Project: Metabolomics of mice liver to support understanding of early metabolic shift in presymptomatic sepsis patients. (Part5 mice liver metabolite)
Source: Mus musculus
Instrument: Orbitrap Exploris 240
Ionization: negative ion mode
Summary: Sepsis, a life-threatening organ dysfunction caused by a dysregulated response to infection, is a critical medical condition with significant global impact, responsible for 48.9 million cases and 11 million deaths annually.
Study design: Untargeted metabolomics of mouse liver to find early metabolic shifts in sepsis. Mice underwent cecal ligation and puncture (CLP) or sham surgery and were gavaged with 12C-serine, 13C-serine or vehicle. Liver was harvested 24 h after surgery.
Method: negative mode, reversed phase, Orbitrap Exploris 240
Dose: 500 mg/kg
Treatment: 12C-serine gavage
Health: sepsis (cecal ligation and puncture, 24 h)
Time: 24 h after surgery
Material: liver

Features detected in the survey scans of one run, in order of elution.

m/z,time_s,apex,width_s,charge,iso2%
102.933,538,7.9e4,8,-,-
661.062,538,7.5e4,6,-,-
222.901,538,5.9e4,76,-,-
136.984,538,4.5e4,66,-,-
159.887,538,4.1e4,32,-,-
231.871,538,4.0e4,64,-,-
498.103,538,3.8e4,3,-,-
182.902,538,3.6e4,11,-,-
672.781,538,3.3e4,6,-,-
288.937,538,3.2e4,9,-,-
538.801,538,3.0e4,5,-,-
199.887,539,4.6e4,66,-,-
541.824,539,3.9e4,5,-,-
544.819,539,4.2e4,33,-,-
468.816,539,3.5e4,10,-,-
464.803,539,3.3e4,6,-,-
576.862,539,3.2e4,16,-,-
219.951,541,1.0e5,20,-,-
527.808,541,5.6e4,19,-,-
293.179,541,5.0e4,18,-,-
262.858,541,4.0e4,24,-,-
223.951,541,3.9e4,11,-,-
216.870,541,3.7e4,3,-,-
306.908,541,3.6e4,13,-,-
597.791,541,3.4e4,10,-,-
119.033,541,3.4e4,16,-,-
500.785,541,3.2e4,4,-,-
462.879,541,7.6e4,5,-,-
327.831,541,4.9e4,35,-,-
343.893,541,3.7e4,31,-,-
321.872,541,3.3e4,8,-,-
323.169,542,4.8e4,14,-,-
270.971,542,4.4e4,72,-,-
669.749,542,3.8e4,7,-,-
594.837,542,3.3e4,5,-,-
318.798,542,4.7e4,23,-,-
451.808,542,3.4e4,17,-,-
398.072,543,9.1e4,4,-,-
431.108,543,6.9e4,3,-,-
421.078,543,6.6e4,3,-,-
438.178,543,6.0e4,3,-,-
410.098,543,5.6e4,3,-,-
175.910,543,5.3e4,18,-,-
496.790,543,4.6e4,50,-,-
289.895,543,3.4e4,22,-,-
348.839,543,3.1e4,7,-,-
418.130,544,1.5e5,3,-,-
489.175,544,8.0e4,3,-,-
400.069,544,5.4e4,4,-,-
285.207,544,4.4e4,3,-,-
404.954,544,4.0e4,9,-,-
499.130,544,3.8e4,3,-,-
463.890,544,3.6e4,18,-,-
130.875,544,3.0e4,5,-,-
482.138,544,1.1e5,5,-,-
476.104,544,5.0e4,3,-,-
434.137,544,4.8e4,4,-,-
508.134,544,4.7e4,4,-,-
480.140,544,4.6e4,4,-,-
325.907,544,3.7e4,19,-,-
147.942,544,3.5e4,15,-,-
134.988,544,3.2e4,3,-,-
530.792,544,3.2e4,4,-,-
156.895,544,3.1e4,5,-,-
191.946,544,3.0e4,14,-,-
514.148,545,1.2e5,5,-,-
455.188,545,7.4e4,4,-,-
550.126,545,6.6e4,5,-,-
417.208,545,6.0e4,3,-,-
383.221,545,5.9e4,5,-,-
490.169,545,5.3e4,4,-,-
250.884,545,5.2e4,35,-,-
593.099,545,5.2e4,5,-,-
444.166,545,4.9e4,5,-,-
505.244,545,4.3e4,3,-,-
463.151,545,4.2e4,4,-,-
492.167,545,3.9e4,4,-,-
426.829,545,3.1e4,6,-,-
219.845,546,5.5e4,145,-,-
579.813,546,3.1e4,10,-,-
385.163,546,4.1e4,5,-,-
384.874,546,4.0e4,18,-,-
174.926,546,3.6e4,3,-,-
130.984,546,3.3e4,18,-,-
89.941,546,3.1e4,9,-,-
358.841,547,4.1e4,26,-,-
557.871,547,3.4e4,14,-,-
365.884,547,3.2e4,10,-,-
582.881,547,3.1e4,7,-,-
443.332,548,1.7e5,4,-,-
532.220,548,1.0e5,3,-,-
342.854,548,3.9e4,25,-,-
324.908,548,3.9e4,3,-,-
335.881,548,3.0e4,11,-,-
542.249,548,9.2e4,3,-,-
522.192,548,5.7e4,3,-,-
187.873,548,3.9e4,11,-,-
489.825,548,3.6e4,18,-,-
455.787,548,3.5e4,4,-,-
203.074,548,3.3e4,7,-,-
394.817,548,3.1e4,7,-,-
290.890,548,2.8e4,6,-,-
191.932,549,5.0e4,41,-,-
474.781,549,4.7e4,174,-,-
611.718,549,4.1e4,13,-,-
624.707,549,3.9e4,27,-,-
256.921,549,3.8e4,11,-,-
357.922,549,3.8e4,25,-,-
539.825,549,2.9e4,5,-,-
261.881,549,2.8e4,3,-,-
155.897,550,5.0e4,110,-,-
187.889,550,3.7e4,37,-,-
263.866,550,3.7e4,25,-,-
159.008,550,3.6e4,9,-,-
793.690,550,3.4e4,9,-,-
466.796,550,3.3e4,5,-,-
211.925,550,2.9e4,11,-,-
489.214,550,1.7e5,4,1,-
557.202,550,1.3e5,4,-,-
506.205,550,1.2e5,4,-,-
635.144,550,5.4e4,3,-,-
171.879,550,4.0e4,50,-,-
178.904,550,4.0e4,22,-,-
703.132,550,3.8e4,3,-,-
271.228,550,3.7e4,9,-,-
204.897,550,3.5e4,18,-,-
477.778,550,3.2e4,13,-,-
206.979,550,3.0e4,12,-,-
202.929,550,2.8e4,4,-,-
673.742,551,3.2e4,7,-,-
102.933,552,7.4e4,11,-,-
172.894,552,5.4e4,215,-,-
141.868,552,3.4e4,25,-,-
182.902,552,3.3e4,5,-,-
406.121,552,5.0e4,8,-,-
507.876,552,4.4e4,47,-,-
186.114,552,2.8e4,9,-,-
462.878,553,8.5e4,7,-,-
416.150,553,4.2e4,5,-,-
165.894,553,3.9e4,6,-,-
246.908,553,3.8e4,7,-,-
87.925,553,3.7e4,36,-,-
541.824,554,3.7e4,14,-,-
678.796,554,3.5e4,12,-,-
488.779,555,3.9e4,3,-,-
306.908,555,3.5e4,7,-,-
709.991,556,1.6e5,4,1,-
480.103,556,1.3e5,3,-,-
373.204,556,1.1e5,3,-,-
699.962,556,9.4e4,3,-,-
510.133,556,9.0e4,5,-,-
402.066,556,6.6e4,3,-,-
701.961,556,5.3e4,3,-,-
707.996,556,3.9e4,3,-,-
447.092,556,3.9e4,3,-,-
214.926,556,3.6e4,17,-,-
489.825,556,3.3e4,6,-,-
418.130,556,1.3e5,3,-,-
520.162,556,1.0e5,4,-,-
434.049,556,9.4e4,2,-,-
431.107,556,8.0e4,3,-,-
423.075,556,6.7e4,3,-,-
470.074,556,6.7e4,3,-,-
241.914,556,6.6e4,6,-,-
490.132,556,5.5e4,3,-,-
436.046,556,5.3e4,3,-,-
472.072,556,4.9e4,3,-,-
158.939,556,4.8e4,16,-,-
396.076,556,4.8e4,3,-,-
83.931,556,4.7e4,5,-,-
426.829,556,4.6e4,48,-,-
266.896,556,4.1e4,33,-,-
407.879,556,4.0e4,70,-,-
206.966,556,2.9e4,10,-,-
346.864,557,4.5e4,55,-,-
152.978,557,3.6e4,13,-,-
223.951,557,3.3e4,11,-,-
305.910,557,2.8e4,5,-,-
102.934,558,7.2e4,5,-,-
610.810,558,4.7e4,32,-,-
308.864,558,4.2e4,25,-,-
672.780,558,3.8e4,43,-,-
250.145,558,9.8e4,3,-,-
371.292,558,5.8e4,4,-,-
738.767,558,4.3e4,36,-,-
573.788,558,3.4e4,7,-,-
251.938,558,3.3e4,10,-,-
117.000,558,3.1e4,12,-,-
403.850,558,3.0e4,5,-,-
538.826,559,4.6e4,9,-,-
669.750,559,3.8e4,46,-,-
793.691,559,3.8e4,11,-,-
483.792,559,3.6e4,5,-,-
178.904,559,3.5e4,8,-,-
598.854,560,4.1e4,41,-,-
290.890,560,3.2e4,9,-,-
530.792,560,2.8e4,5,-,-
462.878,560,8.0e4,5,-,-
519.778,560,4.6e4,16,-,-
390.872,560,4.3e4,35,-,-
